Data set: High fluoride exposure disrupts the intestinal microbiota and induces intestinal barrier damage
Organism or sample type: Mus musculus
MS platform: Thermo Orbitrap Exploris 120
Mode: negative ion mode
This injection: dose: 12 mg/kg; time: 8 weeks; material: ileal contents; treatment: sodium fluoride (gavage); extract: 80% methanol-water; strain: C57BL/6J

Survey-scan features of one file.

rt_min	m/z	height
4.36	431.137	5.1e5
4.36	306.120	4.5e5
4.36	561.273	5.3e5
4.36	384.220	4.7e5
4.37	829.544	2.8e6
4.37	815.565	2.6e6
4.37	393.194	2.3e6
4.37	379.248	1.9e6
4.37	787.534	1.1e6
4.37	558.309	8.6e5
4.37	271.155	8.0e5
4.37	453.326	4.6e5
4.37	522.043	3.7e5
4.37	551.321	3.7e5
4.37	803.529	1.3e6
4.37	424.196	8.2e5
4.37	329.233	7.5e5
4.37	769.486	5.6e5
4.37	456.293	5.6e5
4.37	453.318	4.4e5
4.37	606.319	4.2e5
4.37	386.163	4.0e5
4.37	269.175	3.7e5
4.37	345.227	2.4e6
4.37	461.126	2.3e6
4.37	464.301	1.2e6
4.37	503.336	7.5e5
4.37	533.297	7.4e5
4.37	407.206	6.5e5
4.37	721.213	5.2e5
4.37	501.321	4.1e5
4.38	785.481	1.0e6
4.38	789.513	8.8e5
4.38	525.252	8.4e5
4.38	377.232	6.5e5
4.38	354.191	5.6e5
4.38	773.519	5.4e5
4.38	578.242	5.2e5
4.38	469.234	5.1e5
4.38	613.228	3.7e5
4.38	565.348	1.8e6
4.38	420.242	1.1e6
4.38	411.238	9.1e5
4.38	537.306	7.6e5
4.38	359.185	6.8e5
4.38	871.280	6.7e5
4.38	313.119	6.1e5
4.38	383.079	4.0e5
4.39	610.359	2.7e6
4.39	288.619	1.0e6
4.39	510.252	8.3e5
4.39	461.290	4.0e5
4.39	556.330	1.9e6
4.39	393.263	1.7e6
4.39	439.269	1.5e6
4.39	231.931	5.6e5
4.39	980.539	4.4e5
4.39	489.284	4.4e5
4.40	501.285	3.1e6
4.40	594.237	1.8e6
4.40	479.300	1.4e6
4.40	405.188	1.2e6
4.40	553.337	1.2e6
4.40	519.295	8.8e5
4.40	465.322	7.7e5
4.40	484.254	5.2e5
4.40	507.332	3.7e5
4.40	599.342	2.7e6
4.40	539.321	2.2e6
4.40	556.294	1.5e6
4.40	539.194	1.1e6
4.40	508.273	8.4e5
4.40	535.327	4.1e5
4.41	493.316	9.1e5
4.41	495.332	8.1e5
4.41	907.486	6.6e5
4.41	416.210	6.3e5
4.41	571.205	5.3e5
4.41	615.337	5.1e5
4.41	388.179	4.5e5
4.41	486.269	2.0e6
4.41	918.593	1.4e6
4.41	508.757	1.2e6
4.41	491.262	8.4e5
4.41	317.142	7.7e5
4.41	552.296	6.3e5
4.41	414.194	6.2e5
4.41	447.238	5.0e5
4.41	576.225	4.2e5
4.42	484.273	2.0e6
4.42	902.598	1.7e6
4.42	994.623	1.3e6
4.42	92.508	1.2e6
4.42	982.554	1.1e6
4.42	889.602	7.8e5
4.42	117.320	4.5e5
4.42	801.550	3.9e5
4.42	90.619	2.1e6
4.42	99.503	1.8e6
4.42	94.174	1.3e6
4.42	391.178	1.3e6
4.42	883.532	1.3e6
4.42	544.265	1.3e6
4.42	319.121	9.7e5
4.42	94.285	8.2e5
4.42	522.305	7.3e5
4.42	101.391	6.2e5
4.42	838.550	5.8e5
4.42	720.897	5.5e5
4.42	524.202	5.4e5
4.42	377.199	4.5e5
4.43	867.537	2.5e6
4.43	92.508	2.4e6
4.43	536.321	2.3e6
4.43	839.558	1.8e6
4.43	101.281	1.5e6
4.43	500.759	1.0e6
4.43	900.581	1.0e6
4.43	713.401	8.5e5
4.43	799.534	8.0e5
4.43	92.395	7.1e5
4.43	391.248	6.9e5
4.43	709.452	6.6e5
4.43	92.619	6.4e5
4.43	385.094	6.2e5
4.43	113.322	4.3e5
4.43	570.312	4.1e5
4.43	225.149	2.9e6
4.43	90.619	2.8e6
4.43	978.628	2.1e6
4.43	507.205	1.7e6
4.43	90.731	1.5e6
4.43	955.577	1.0e6
4.43	922.569	9.4e5
4.43	961.625	6.0e5
4.43	99.726	5.0e5
4.43	369.064	4.7e5
4.43	837.548	4.4e5
4.43	90.842	4.3e5
4.43	949.493	4.2e5
4.43	401.232	4.1e5
4.43	477.284	3.9e5
4.43	570.118	3.7e5
4.44	884.587	1.7e6
4.44	99.615	1.5e6
4.44	227.128	1.1e6
4.44	739.535	7.8e5
4.44	755.529	7.3e5
4.44	163.040	5.0e5
4.44	568.121	4.6e5
4.44	555.210	4.1e5
4.44	131.035	4.0e5
4.44	99.504	3.3e6
4.44	477.304	1.9e6
4.44	964.544	1.4e6
4.44	851.541	1.4e6
4.44	255.160	8.4e5
4.44	394.197	5.7e5
4.44	584.315	5.5e5
4.44	977.482	5.1e5
4.44	121.809	4.7e5
4.44	712.900	7.3e5
4.44	508.208	6.6e5
4.44	967.546	5.7e5
4.44	367.225	5.0e5
4.44	933.495	4.9e5
4.44	96.960	4.3e5
4.45	490.235	3.2e6
4.45	937.571	2.0e6
4.45	671.274	1.3e6
4.45	244.155	9.4e5
4.45	543.214	4.9e5
4.45	295.608	4.9e5
4.45	528.298	4.2e5
4.45	517.316	1.7e6
4.45	953.563	1.5e6
4.45	583.312	1.3e6
4.45	208.077	5.6e5
4.45	533.242	4.8e5
4.45	491.262	4.5e5
4.46	976.613	2.9e6
4.46	543.262	2.7e6
4.46	673.290	2.4e6
4.46	341.072	2.2e6
4.46	975.480	2.0e6
4.46	242.176	1.9e6
4.46	992.608	1.3e6
4.46	503.336	1.2e6
4.46	411.068	9.7e5
4.46	473.290	9.2e5
4.46	297.127	7.7e5
4.46	475.267	7.0e5
4.46	668.252	7.0e5
4.46	672.277	6.5e5
4.46	534.313	5.5e5
4.47	587.161	2.9e6
4.47	938.569	2.1e6
4.47	535.338	9.8e5
4.47	992.505	7.9e5
4.47	509.218	7.7e5
4.47	604.304	6.3e5
4.47	121.810	5.6e5
4.47	481.189	4.1e5
4.47	874.603	4.0e5
4.47	153.868	3.8e5
4.47	221.085	2.3e6
4.47	462.285	1.8e6
4.47	674.293	8.4e5
4.47	669.254	5.6e5
4.47	297.615	5.2e5
4.47	507.332	5.1e5
4.48	546.256	6.5e5
4.48	535.272	6.5e5
4.48	313.119	5.5e5
4.48	513.289	5.2e5
4.48	521.311	5.0e5
4.48	608.252	4.6e5
4.48	571.292	4.4e5
4.48	401.232	4.1e5
4.48	572.325	4.1e5
4.48	251.095	3.1e6
4.48	136.891	1.2e6
4.48	330.137	1.0e6
4.48	439.224	9.2e5
4.48	996.570	9.0e5
4.48	455.247	7.9e5
4.48	472.244	7.7e5
4.48	974.598	7.2e5
4.48	817.475	6.0e5
4.48	499.751	5.8e5
4.48	279.766	5.3e5
4.48	465.249	4.1e5
4.49	441.240	2.1e6
4.49	457.262	2.0e6
4.49	549.306	1.2e6
4.49	505.189	8.0e5
4.49	951.547	7.6e5
4.49	935.554	6.7e5
4.49	330.236	6.0e5
4.49	99.280	5.9e5
4.49	135.894	5.0e5
4.49	569.278	3.8e5
4.49	590.164	3.7e5
4.49	554.315	2.1e6
4.49	365.232	1.2e6
4.49	785.356	8.7e5
4.49	487.198	7.0e5
4.49	547.267	5.5e5
4.49	467.210	4.8e5
4.49	975.543	4.4e5
4.49	375.274	4.4e5
4.49	297.628	4.3e5
4.50	415.048	2.9e6
4.50	333.089	2.5e6
4.50	360.108	2.0e6
4.50	891.558	1.2e6
4.50	503.300	9.2e5
4.50	973.532	7.4e5
4.50	318.174	5.0e5
4.50	343.118	4.9e5
4.50	366.173	4.2e5
4.50	538.320	3.1e6
4.50	329.233	2.6e6
4.50	489.321	2.2e6
4.50	909.569	7.9e5
4.50	199.804	6.6e5
4.50	969.558	6.4e5
4.50	368.152	5.9e5
4.50	252.073	5.2e5
4.50	491.300	4.6e5
4.50	502.324	3.7e5
4.51	809.519	3.0e6
4.51	197.807	1.4e6
4.51	703.238	1.2e6
4.51	523.199	9.2e5
4.51	495.332	8.1e5
4.51	479.301	7.9e5
4.51	562.313	7.5e5
4.51	558.256	6.5e5
4.51	217.853	6.0e5
4.51	128.010	6.0e5
4.51	547.325	5.7e5
4.51	535.236	4.4e5
4.51	585.215	4.3e5
4.51	221.586	4.0e5
4.51	535.327	3.9e5
4.51	507.295	3.8e5
4.51	481.316	2.2e6
4.51	827.529	2.1e6
4.51	807.503	1.2e6
4.51	868.557	6.1e5
4.51	231.931	5.7e5
4.51	277.770	5.0e5
4.51	661.275	4.3e5
4.51	466.325	4.2e5
4.51	301.201	4.0e5
4.51	521.268	4.0e5
4.51	216.853	2.7e6
4.51	888.582	2.0e6
4.51	499.271	1.9e6
4.51	473.256	1.2e6
4.51	501.284	9.6e5
4.51	870.572	9.5e5
4.51	513.342	7.2e5
4.51	437.253	5.7e5
4.51	461.289	5.0e5
4.51	950.531	4.1e5
4.52	561.309	2.2e6
4.52	500.275	1.7e6
4.52	929.608	1.6e6
4.52	506.347	5.3e5
4.52	527.295	4.9e5
4.52	511.273	4.3e5
4.52	555.211	5.4e5
4.53	90.842	1.4e6
4.53	570.309	9.1e5
4.53	283.154	8.7e5
4.53	501.263	6.6e5
4.53	99.615	4.9e5
4.53	939.585	2.7e6
4.53	495.296	5.3e5
4.53	113.572	3.9e5
4.54	815.667	2.4e6
4.54	893.574	2.4e6
4.54	365.033	1.7e6
4.54	448.307	1.2e6
4.54	552.331	4.8e5
4.54	102.932	4.6e5
4.54	515.195	4.5e5
4.54	513.251	4.5e5
4.54	913.601	4.2e5
4.54	816.488	1.8e6
4.54	898.529	1.6e6
4.54	113.322	1.3e6
4.54	454.246	1.2e6
4.54	611.423	1.2e6
4.54	705.403	1.2e6
4.54	815.435	1.1e6
4.54	909.555	5.3e5
4.54	860.595	5.1e5
4.54	896.469	5.1e5
4.54	90.954	4.7e5
4.54	881.540	4.3e5
4.55	818.526	6.0e5
4.55	203.888	4.9e5
4.55	490.240	3.7e5
4.55	385.131	2.7e6
4.55	771.503	1.8e6
4.55	854.542	1.1e6
4.55	856.588	7.4e5
4.55	497.311	7.2e5
4.55	463.142	6.7e5
4.55	112.937	5.8e5
4.55	878.513	5.0e5
4.55	113.024	3.9e5
4.56	363.216	2.0e6
4.56	522.186	4.9e5
4.56	165.019	3.7e5
4.56	891.555	3.7e5
4.56	439.224	1.6e6
4.56	807.504	1.6e6
4.56	90.171	1.2e6
4.56	227.165	5.9e5
4.56	490.323	5.6e5
4.56	90.283	5.2e5
4.56	351.217	5.2e5
4.56	535.325	4.0e5
4.57	452.301	2.1e6
4.57	891.491	2.1e6
4.57	342.173	1.5e6
4.57	909.609	1.4e6
4.57	457.295	1.2e6
4.57	463.305	1.1e6
4.57	898.607	6.9e5
4.57	938.573	5.8e5
4.57	390.195	5.2e5
4.57	511.327	2.9e6
4.57	501.321	2.8e6
4.57	809.518	1.6e6
4.57	871.590	1.6e6
4.57	521.184	1.5e6
4.57	500.759	1.2e6
4.57	881.613	1.1e6
4.57	509.310	8.4e5
4.57	565.247	7.3e5
4.57	836.588	6.6e5
4.57	90.395	6.4e5
4.57	503.173	6.0e5
4.57	917.493	5.7e5
4.57	647.342	5.4e5
4.57	827.528	4.7e5
4.57	443.239	4.7e5
4.58	465.321	3.0e6
4.58	527.267	2.3e6
4.58	523.200	1.8e6
4.58	441.240	1.5e6
4.58	473.326	1.5e6
4.58	560.271	1.5e6
4.58	869.576	1.0e6
4.58	461.289	9.8e5
